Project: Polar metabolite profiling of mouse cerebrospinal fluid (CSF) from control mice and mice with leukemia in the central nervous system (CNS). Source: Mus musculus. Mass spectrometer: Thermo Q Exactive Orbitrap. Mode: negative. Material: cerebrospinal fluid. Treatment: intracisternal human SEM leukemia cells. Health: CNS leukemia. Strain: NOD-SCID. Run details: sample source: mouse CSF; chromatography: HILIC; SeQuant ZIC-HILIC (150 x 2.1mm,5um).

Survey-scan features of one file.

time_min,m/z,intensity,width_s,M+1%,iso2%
4.15,154.996,3.9e6,13,-,-
4.15,226.009,1.7e6,8,-,-
4.15,134.007,1.7e6,16,-,-
4.15,91.700,1.2e6,11,-,-
4.15,258.089,1.0e6,9,-,-
4.18,399.960,1.9e6,5,-,-
4.18,233.977,1.6e6,5,-,-
4.20,168.984,5.6e6,68,-,-
4.20,394.762,3.6e6,7,-,-
4.20,307.004,2.6e6,27,-,-
4.20,395.105,1.3e6,8,-,-
4.20,258.999,1.0e6,9,-,-
4.23,112.987,2.6e6,17,-,-
4.26,82.996,3.3e6,38,-,-
4.26,225.997,2.5e6,8,-,-
4.26,416.947,2.2e6,14,-,-
4.26,228.996,1.8e6,6,-,-
4.28,394.756,3.8e6,7,-,-
4.28,201.002,3.6e6,21,-,-
4.28,259.963,2.0e6,6,-,-
4.28,395.016,2.0e6,13,-,-
4.28,178.987,1.5e6,8,-,-
4.30,302.015,1.4e6,9,-,-
4.31,177.979,3.3e6,30,-,-
4.31,257.868,3.2e6,8,-,-
4.31,136.004,3.0e6,14,-,-
4.31,395.170,2.8e6,6,-,-
4.31,88.107,1.9e6,13,-,-
4.31,394.901,1.8e6,4,-,-
4.31,243.990,1.6e6,3,-,-
4.33,181.992,3.7e6,21,-,-
4.33,123.986,2.9e6,43,-,-
4.35,303.007,5.3e5,9,-,-
4.36,258.091,4.3e6,9,-,-
4.36,348.012,2.3e6,16,-,-
4.36,233.986,2.1e6,3,-,-
4.36,189.979,1.7e6,6,-,-
4.39,164.018,5.2e6,41,-,-
4.39,306.967,4.4e6,13,-,-
4.39,257.873,4.1e6,8,-,-
4.39,201.021,2.8e6,14,-,-
4.39,138.991,2.5e6,6,-,-
4.39,305.979,1.9e6,6,-,-
4.41,175.010,4.3e6,32,-,-
4.41,124.987,4.0e6,30,-,-
4.43,307.130,6.4e5,6,-,-
4.44,225.997,3.7e6,6,-,-
4.44,262.983,3.3e6,4,-,-
4.44,200.013,2.1e6,6,-,-
4.47,232.986,4.5e6,5,-,-
4.47,156.959,2.7e6,8,-,-
4.47,189.992,2.2e6,11,-,-
4.47,179.996,2.1e6,13,-,-
4.47,228.008,1.7e6,22,-,-
4.49,214.987,4.6e6,19,-,-
4.49,134.007,3.6e6,22,-,-
4.49,75.009,2.8e6,24,-,-
4.49,94.996,2.8e6,33,-,-
4.49,394.916,2.7e6,13,-,-
4.49,233.977,1.7e6,11,-,-
4.52,256.974,2.8e6,26,-,-
4.52,234.970,2.7e6,7,-,-
4.52,240.052,2.2e6,4,-,-
4.52,123.056,2.1e6,8,-,-
4.52,189.979,1.6e6,8,-,-
4.55,395.995,3.4e6,5,-,-
4.55,138.988,3.4e6,10,-,-
4.55,88.107,2.6e6,19,-,-
4.55,156.996,2.4e6,8,-,-
4.55,395.016,2.1e6,4,-,-
4.55,103.040,1.9e6,8,-,-
4.57,138.968,2.1e6,8,-,-
4.60,156.001,3.3e6,22,-,-
4.60,305.979,2.9e6,5,-,-
4.60,262.983,2.0e6,5,-,-
4.63,229.016,2.9e6,9,-,-
4.63,205.974,2.3e6,8,-,-
4.65,202.987,2.1e6,13,-,-
4.65,168.046,1.9e6,10,-,-
4.65,226.009,1.6e6,5,-,-
4.65,293.969,1.4e6,6,-,-
4.65,258.999,1.2e6,8,-,-
4.68,234.985,1.4e6,13,-,-
4.70,257.959,4.3e6,3,-,-
4.70,395.995,3.1e6,7,-,-
4.70,198.002,2.8e6,8,-,-
4.70,395.022,2.2e6,8,-,-
4.70,261.990,2.0e6,5,-,-
4.70,233.977,1.9e6,8,-,-
4.73,257.874,4.0e6,14,-,-
4.73,309.993,2.0e6,5,-,-
4.73,91.700,1.8e6,16,-,-
4.76,394.760,4.6e6,17,-,-
4.76,395.016,2.7e6,8,-,-
4.76,302.015,1.9e6,8,-,-
4.78,101.024,4.7e6,22,-,-
4.78,395.171,3.9e6,5,-,-
4.78,212.984,3.8e6,43,-,-
4.78,201.002,3.8e6,29,-,-
4.78,258.004,2.7e6,6,-,-
4.81,258.090,4.5e6,12,-,-
4.81,138.988,4.2e6,10,-,-
4.81,259.963,2.1e6,7,-,-
4.81,262.983,2.0e6,6,-,-
4.84,75.009,3.5e6,17,-,-
4.84,345.002,3.2e6,6,-,-
4.84,139.023,2.6e6,8,-,-
4.84,233.986,1.6e6,3,-,-
4.86,229.993,8.1e5,6,-,-
4.86,112.987,3.5e6,14,-,-
4.86,205.974,2.3e6,6,-,-
4.86,156.996,2.0e6,8,-,-
4.86,228.008,1.9e6,11,-,-
4.88,243.990,6.3e5,10,-,-
4.89,261.974,5.7e6,8,-,-
4.89,87.009,3.9e6,35,-,-
4.89,176.984,2.3e6,6,-,-
4.89,275.013,1.3e6,6,-,-
4.91,395.016,2.1e6,7,-,-
4.92,395.175,4.9e6,6,-,-
4.92,394.916,3.4e6,10,-,-
4.92,94.996,2.6e6,11,-,-
4.92,307.128,1.2e6,5,-,-
4.94,302.014,2.0e6,5,-,-
4.97,257.873,5.1e6,11,-,-
4.97,111.994,2.6e6,16,-,-
4.97,140.990,1.8e6,6,-,-
4.99,261.996,5.2e6,100,-,-
4.99,795.940,5.2e6,44,-,-
4.99,395.170,3.6e6,4,-,-
4.99,201.021,3.3e6,44,-,-
4.99,174.099,2.9e6,10,-,-
5.02,258.093,6.0e6,4,-,-
5.02,154.994,2.3e6,6,-,-
5.05,275.973,5.7e6,60,-,-
5.05,177.979,4.0e6,41,-,-
5.05,139.985,3.8e6,36,-,-
5.05,134.007,3.4e6,35,-,-
5.05,200.013,2.5e6,10,-,-
5.05,178.987,2.3e6,14,-,-
5.07,307.000,2.7e6,78,-,-
5.07,261.600,1.8e6,106,-,-
5.07,259.963,5.8e5,6,-,-
5.07,123.986,2.8e6,19,-,-
5.09,395.023,1.8e6,6,-,-
5.10,256.974,4.3e6,10,-,-
5.10,262.983,4.1e6,3,-,-
5.10,229.016,2.7e6,3,-,-
5.10,306.841,1.2e6,16,-,-
5.12,394.916,1.7e6,10,-,-
5.13,791.017,6.2e6,8,-,-
5.13,117.036,5.3e6,25,-,-
5.13,212.984,4.5e6,11,-,-
5.13,232.993,4.2e6,22,-,-
5.13,228.996,2.8e6,7,-,-
5.13,128.035,1.6e6,6,-,-
5.15,198.479,5.0e6,6,-,-
5.15,184.091,4.6e6,14,-,-
5.15,87.009,3.4e6,11,-,-
5.15,132.996,3.3e6,19,-,-
5.15,212.018,2.8e6,11,-,-
5.15,189.992,2.3e6,8,-,-
5.15,348.012,2.3e6,5,-,-
5.15,228.008,2.2e6,10,-,-
5.18,257.873,5.5e6,6,-,-
5.18,261.974,4.5e6,22,-,-
5.18,198.002,3.9e6,36,-,-
5.18,229.016,2.3e6,4,-,-
5.21,171.015,5.7e6,82,-,-
5.21,175.982,5.3e6,8,-,-
5.21,259.970,4.4e6,86,-,-
5.21,153.989,2.9e6,17,-,-
5.21,90.028,2.9e6,13,-,-
5.21,156.996,2.2e6,8,-,-
5.23,395.016,2.1e6,13,-,-
5.23,257.869,5.2e6,4,-,-
5.23,154.996,4.9e6,10,-,-
5.23,139.985,4.7e6,16,-,-
5.23,310.977,2.5e6,43,-,-
5.23,261.990,1.4e6,3,-,-
5.26,175.010,6.1e6,33,-,-
5.26,162.002,4.8e6,89,-,-
5.26,307.004,4.1e6,79,-,-
5.29,791.000,6.0e6,10,-,-
5.29,198.479,5.2e6,10,-,-
5.29,94.996,3.8e6,10,-,-
5.29,226.009,3.4e6,5,-,-
5.29,230.995,2.8e6,13,-,-
5.29,205.974,2.7e6,6,-,-
5.29,243.985,2.7e6,6,-,-
5.29,348.012,2.1e6,6,-,-
5.31,123.994,5.5e6,38,-,-
5.31,791.017,5.4e6,10,-,-
5.34,201.002,5.0e6,13,-,-
5.34,174.002,3.6e6,62,-,-
5.34,91.700,2.2e6,27,-,-
5.34,322.989,1.6e6,5,-,-
5.36,395.016,2.3e6,8,-,-
5.36,188.984,2.5e6,6,-,-
5.39,88.107,2.5e6,14,-,-
